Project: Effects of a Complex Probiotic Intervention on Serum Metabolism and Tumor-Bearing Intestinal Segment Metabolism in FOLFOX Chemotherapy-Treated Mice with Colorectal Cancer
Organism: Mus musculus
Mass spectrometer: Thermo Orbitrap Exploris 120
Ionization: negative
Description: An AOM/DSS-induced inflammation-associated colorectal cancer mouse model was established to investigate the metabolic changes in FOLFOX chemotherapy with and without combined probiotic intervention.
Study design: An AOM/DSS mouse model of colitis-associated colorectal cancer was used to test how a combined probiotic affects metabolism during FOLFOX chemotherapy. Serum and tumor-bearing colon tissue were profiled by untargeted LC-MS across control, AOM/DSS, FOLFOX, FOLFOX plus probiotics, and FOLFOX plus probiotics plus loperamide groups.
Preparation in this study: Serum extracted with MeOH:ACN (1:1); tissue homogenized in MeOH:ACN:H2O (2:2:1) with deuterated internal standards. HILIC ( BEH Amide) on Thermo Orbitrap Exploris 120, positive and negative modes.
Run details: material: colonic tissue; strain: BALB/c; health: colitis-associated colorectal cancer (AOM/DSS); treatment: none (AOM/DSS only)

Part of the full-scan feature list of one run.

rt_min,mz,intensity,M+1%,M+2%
2.75,116.928,1.8e5,-,-
2.75,343.036,1.8e5,-,-
2.76,203.103,2.1e6,8,-
2.76,302.072,1.9e6,9,-
2.76,208.984,1.2e6,-,-
2.76,235.973,3.1e5,-,-
2.76,209.045,2.8e5,-,-
2.76,328.044,2.2e5,-,-
2.76,371.050,2.0e5,-,-
2.76,167.020,2.0e5,-,-
2.77,286.977,2.3e6,-,-
2.77,137.035,1.1e6,-,-
2.77,403.101,8.1e5,14,-
2.77,535.169,7.8e5,-,-
2.77,272.999,5.0e5,-,-
2.77,473.151,3.8e5,-,-
2.77,213.124,2.9e5,-,-
2.77,351.096,2.8e5,-,-
2.77,268.015,2.2e5,-,-
2.77,427.124,2.0e5,-,-
2.77,221.984,1.9e5,-,-
2.77,267.019,1.7e5,-,-
2.78,433.068,5.1e5,-,-
2.78,316.033,3.9e5,-,-
2.78,387.106,2.7e5,-,-
2.78,664.014,1.9e5,-,-
2.78,367.091,1.8e5,-,-
2.78,298.023,1.8e5,-,-
2.80,338.011,6.7e5,-,-
2.80,306.085,4.8e5,-,-
2.80,326.995,2.4e5,-,-
2.81,874.593,2.3e6,64,25
2.81,1124.621,1.6e6,192,-
2.81,1062.114,1.5e6,182,-
2.81,999.607,1.4e6,84,39
2.81,1186.627,1.4e6,118,63
2.81,79.957,1.4e6,-,-
2.81,812.085,1.3e6,82,22
2.81,125.006,1.3e6,-,-
2.81,374.035,1.1e6,8,11
2.81,1187.128,8.8e5,188,-
2.81,753.071,4.1e5,-,-
2.81,83.231,3.8e5,-,-
2.81,97.122,3.6e5,-,-
2.81,158.045,3.4e5,-,-
2.81,1010.596,2.7e5,76,42
2.81,628.057,2.6e5,-,-
2.81,211.039,2.3e5,-,-
2.81,503.041,2.2e5,-,-
2.81,111.013,2.0e5,-,-
2.81,749.578,1.8e5,-,-
2.82,227.128,5.1e5,-,-
2.82,125.004,4.7e5,-,-
2.82,173.081,2.2e5,-,-
2.83,181.028,9.1e5,-,-
2.83,205.064,6.6e5,-,-
2.83,116.035,6.3e5,-,-
2.83,74.024,6.1e5,-,-
2.83,1072.603,3.8e5,65,-
2.83,886.080,3.5e5,-,-
2.83,955.576,2.6e5,-,-
2.83,1136.608,2.4e5,-,-
2.83,1197.617,2.4e5,98,-
2.83,1074.102,2.2e5,-,-
2.83,445.105,2.0e5,-,-
2.83,949.586,2.0e5,-,-
2.83,166.029,1.9e5,-,-
2.83,104.035,1.7e5,-,-
2.84,327.232,9.5e5,27,-
2.84,305.247,6.1e5,-,-
2.84,1021.084,5.3e5,45,57
2.84,912.045,4.5e5,24,40
2.84,293.067,3.0e5,-,-
2.84,1037.059,2.7e5,35,-
2.84,331.263,2.6e5,-,-
2.84,267.097,1.9e5,-,-
2.84,1148.096,1.8e5,-,-
2.84,338.071,1.8e5,-,-
2.85,771.056,9.5e5,24,36
2.85,662.016,6.8e5,14,31
2.85,896.071,6.7e5,36,37
2.85,304.069,5.7e5,-,-
2.85,787.031,5.6e5,23,33
2.85,447.127,3.8e5,-,-
2.85,367.104,3.5e5,-,-
2.85,648.037,2.8e5,-,-
2.86,396.004,1.5e6,24,25
2.86,364.090,1.4e6,11,-
2.86,521.034,1.3e6,9,-
2.86,646.045,9.4e5,-,-
2.86,242.051,9.2e5,-,-
2.86,537.004,8.9e5,13,28
2.86,322.113,7.0e5,-,-
2.86,308.098,5.6e5,-,-
2.86,227.960,4.3e5,-,-
2.86,472.236,3.1e5,32,-
2.86,385.221,3.0e5,-,-
2.86,743.158,2.6e5,-,-
2.86,427.125,2.4e5,-,-
2.86,187.002,2.3e5,-,-
2.86,793.035,2.3e5,-,-
2.86,683.995,2.2e5,-,-
2.86,809.010,2.1e5,-,-
2.86,429.164,2.0e5,-,-
2.86,934.023,1.8e5,-,-
2.86,868.172,1.7e5,-,-
2.87,286.977,2.2e6,4,13
2.87,134.049,1.9e6,-,-
2.87,331.011,9.4e5,18,26
2.87,411.981,8.9e5,11,17
2.87,258.082,7.7e5,20,16
2.87,320.061,7.1e5,-,-
2.87,293.175,6.3e5,-,-
2.87,618.144,5.9e5,-,-
2.87,346.989,5.9e5,-,-
2.87,275.031,5.6e5,-,-
2.87,274.060,4.8e5,-,-
2.87,558.979,4.3e5,-,-
2.87,323.076,4.3e5,-,-
2.87,198.074,4.1e5,-,-
2.87,302.051,3.8e5,-,-
2.87,364.196,3.4e5,-,-
2.87,543.001,3.3e5,-,-
2.87,565.220,2.7e5,-,-
2.87,627.239,2.6e5,-,-
2.87,392.159,2.6e5,-,-
2.87,291.005,2.5e5,-,-
2.87,260.022,2.5e5,-,-
2.87,342.096,2.2e5,-,-
2.87,117.068,2.1e5,-,-
2.87,125.900,2.1e5,-,-
2.87,668.021,1.7e5,-,-
2.88,217.082,1.6e6,-,-
2.88,266.018,9.6e5,-,-
2.88,281.995,9.3e5,-,-
2.88,475.122,6.8e5,18,-
2.88,206.010,6.0e5,-,-
2.88,417.999,3.9e5,-,-
2.88,209.948,3.6e5,-,-
2.88,433.973,3.1e5,-,-
2.88,259.056,2.6e5,-,-
2.88,428.990,2.5e5,-,-
2.88,312.086,2.5e5,-,-
2.88,221.984,2.2e5,-,-
2.88,478.007,2.1e5,-,-
2.88,413.014,2.0e5,-,-
2.88,640.126,2.0e5,-,-
2.88,493.983,1.9e5,-,-
2.88,290.087,1.8e5,-,-
2.89,368.115,2.2e6,11,7
2.89,350.108,1.0e6,35,-
2.89,179.055,9.9e5,-,-
2.89,276.101,9.1e5,-,-
2.89,267.145,8.8e5,15,-
2.89,288.119,4.9e5,-,-
2.89,333.986,4.3e5,-,-
2.89,262.085,4.0e5,-,-
2.89,231.098,2.7e5,-,-
2.89,349.963,2.3e5,-,-
2.89,343.211,2.3e5,-,-
2.89,363.997,2.1e5,-,-
2.89,348.021,2.1e5,-,-
2.89,268.992,1.9e5,-,-
2.89,284.970,1.7e5,-,-
2.91,306.096,1.4e6,-,-
2.91,182.031,1.2e6,6,-
2.91,341.082,7.9e5,11,-
2.91,308.124,5.0e5,-,-
2.91,452.064,3.3e5,-,-
2.91,377.098,2.6e5,-,-
2.92,429.135,2.1e6,16,-
2.92,400.135,1.9e6,-,-
2.92,338.117,1.5e6,-,-
2.92,327.062,1.2e6,-,-
2.92,262.069,1.2e6,10,-
2.92,343.036,9.1e5,18,10
2.92,322.077,8.0e5,-,-
2.92,424.174,7.5e5,-,-
2.92,265.043,5.5e5,-,-
2.92,278.043,5.5e5,-,-
2.92,244.077,5.2e5,-,-
2.92,338.055,5.1e5,-,-
2.92,491.154,5.0e5,-,-
2.92,304.150,4.6e5,-,-
2.92,387.070,4.3e5,25,-
2.92,224.958,4.2e5,-,-
2.92,399.095,4.1e5,-,-
2.92,314.171,3.6e5,-,-
2.92,163.039,3.5e5,-,-
2.92,167.020,2.8e5,-,-
2.92,403.048,2.8e5,-,-
2.92,283.077,2.4e5,-,-
2.92,315.166,2.3e5,-,-
2.92,490.032,2.0e5,-,-
2.92,202.048,1.9e5,-,-
2.92,425.039,1.8e5,-,-
2.92,485.049,1.7e5,-,-
2.93,315.080,5.9e5,-,-
2.93,306.112,5.9e5,-,-
2.93,230.114,4.6e5,-,-
